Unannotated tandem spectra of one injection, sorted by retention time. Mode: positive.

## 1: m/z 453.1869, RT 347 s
msms:
  80.952: 10
  84.081: 18
  104.992: 9
  110.074: 10
  119.087: 11
  120.080: 11
  172.885: 9
  181.098: 14
  188.141: 9
  197.123: 11
  243.122: 10
  245.135: 10
  274.053: 12
  276.173: 10
  305.176: 10
  306.132: 10
  314.681: 10
  325.180: 9
  335.148: 10
  366.146: 13
  374.200: 9
  453.187: 100

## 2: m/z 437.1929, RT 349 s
msms:
  84.084: 11
  104.073: 8
  105.077: 8
  111.069: 8
  120.082: 12
  129.106: 14
  136.075: 15
  169.136: 8
  191.127: 7
  194.889: 8
  219.166: 8
  225.103: 8
  257.168: 8
  259.093: 10
  278.076: 10
  280.102: 8
  295.194: 8
  300.886: 8
  303.117: 25
  304.113: 8
  343.179: 10
  437.193: 100

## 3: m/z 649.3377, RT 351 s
msms:
  84.047: 10
  102.051: 11
  112.094: 12
  120.084: 18
  129.099: 14
  157.102: 10
  197.129: 11
  244.126: 15
  266.128: 10
  296.165: 12
  310.219: 12
  323.744: 10
  366.169: 10
  437.194: 100
  438.194: 23
  439.199: 20
  453.181: 14
  479.261: 11
  487.290: 14
  622.031: 11
  647.360: 10
  649.332: 31

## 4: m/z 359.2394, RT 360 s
msms:
  79.053: 3
  93.073: 3
  103.056: 4
  110.074: 4
  129.103: 4
  133.067: 7
  134.076: 8
  145.104: 4
  167.059: 19
  168.066: 4
  185.073: 14
  186.075: 5
  195.055: 6
  213.065: 5
  213.125: 4
  223.076: 5
  249.066: 3
  294.101: 3
  314.128: 10
  315.128: 3
  357.203: 3
  359.239: 100

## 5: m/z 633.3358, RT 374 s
msms:
  102.093: 7
  104.051: 6
  126.059: 6
  133.067: 6
  183.146: 15
  211.146: 19
  215.142: 8
  229.156: 7
  262.132: 8
  280.143: 100
  280.194: 6
  281.148: 12
  303.149: 6
  308.006: 8
  308.138: 48
  309.143: 8
  326.205: 8
  327.200: 9
  409.228: 7
  437.188: 8
  466.068: 6
  466.742: 7

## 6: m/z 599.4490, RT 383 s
msms:
  86.099: 6
  95.088: 6
  110.070: 7
  129.103: 12
  165.053: 6
  183.142: 10
  199.115: 6
  215.033: 6
  218.154: 7
  228.074: 6
  308.224: 7
  309.204: 6
  311.219: 100
  311.291: 8
  312.220: 15
  315.186: 8
  320.227: 6
  333.198: 7
  351.708: 6
  357.150: 8
  522.741: 6
  558.008: 12

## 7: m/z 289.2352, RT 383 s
msms:
  70.032: 11
  81.072: 15
  95.063: 13
  109.099: 51
  110.072: 14
  110.101: 11
  124.120: 12
  139.087: 13
  145.076: 13
  145.136: 15
  149.092: 16
  161.134: 17
  163.144: 11
  173.101: 12
  178.132: 18
  201.161: 11
  209.136: 11
  233.154: 22
  234.156: 23
  239.193: 12
  249.183: 100
  250.190: 14

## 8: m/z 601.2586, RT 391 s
msms:
  77.944: 6
  118.858: 6
  133.063: 6
  149.104: 6
  169.134: 7
  185.046: 10
  188.144: 8
  212.140: 6
  230.107: 7
  236.138: 8
  270.982: 13
  298.168: 6
  300.310: 6
  331.218: 7
  333.683: 6
  336.652: 6
  397.230: 6
  442.882: 7
  456.292: 7
  558.013: 10
  561.378: 6
  601.259: 100

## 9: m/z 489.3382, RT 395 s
msms:
  86.096: 7
  93.069: 7
  98.988: 6
  116.073: 12
  132.100: 6
  149.023: 7
  164.923: 6
  166.056: 7
  191.097: 6
  193.133: 6
  207.066: 6
  235.149: 7
  239.107: 10
  247.125: 7
  295.231: 6
  300.059: 8
  305.095: 6
  349.130: 6
  380.847: 6
  421.242: 7
  458.227: 8
  489.336: 100

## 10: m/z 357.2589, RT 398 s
msms:
  82.948: 11
  87.043: 10
  95.094: 10
  108.044: 9
  110.072: 10
  113.070: 14
  124.007: 9
  130.068: 11
  132.102: 11
  151.104: 10
  175.076: 9
  179.094: 9
  182.105: 10
  257.110: 9
  277.019: 9
  281.160: 10
  286.111: 9
  299.143: 9
  306.835: 10
  328.057: 13
  355.179: 15
  357.262: 100

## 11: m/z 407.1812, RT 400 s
msms:
  93.069: 14
  103.058: 18
  110.070: 21
  129.106: 17
  134.072: 18
  135.126: 14
  137.048: 14
  140.069: 15
  140.120: 15
  156.889: 13
  156.970: 14
  166.987: 15
  182.980: 14
  193.100: 13
  218.966: 16
  253.118: 15
  267.060: 16
  271.227: 14
  325.143: 15
  339.155: 14
  348.120: 14
  407.183: 100

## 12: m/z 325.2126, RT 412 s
msms:
  111.044: 13
  120.083: 7
  121.102: 8
  126.090: 10
  133.065: 8
  145.067: 7
  148.092: 10
  175.121: 10
  175.150: 9
  179.132: 9
  181.100: 9
  190.134: 8
  195.105: 8
  200.132: 8
  206.001: 7
  211.107: 8
  227.177: 8
  237.162: 9
  245.185: 7
  264.982: 8
  323.201: 11
  325.213: 100

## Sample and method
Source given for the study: environmental samples
Acquired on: maXis
Preparation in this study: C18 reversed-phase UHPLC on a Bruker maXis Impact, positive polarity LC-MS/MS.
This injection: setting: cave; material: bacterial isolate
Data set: Cave Bacteria Metabolic Profiling
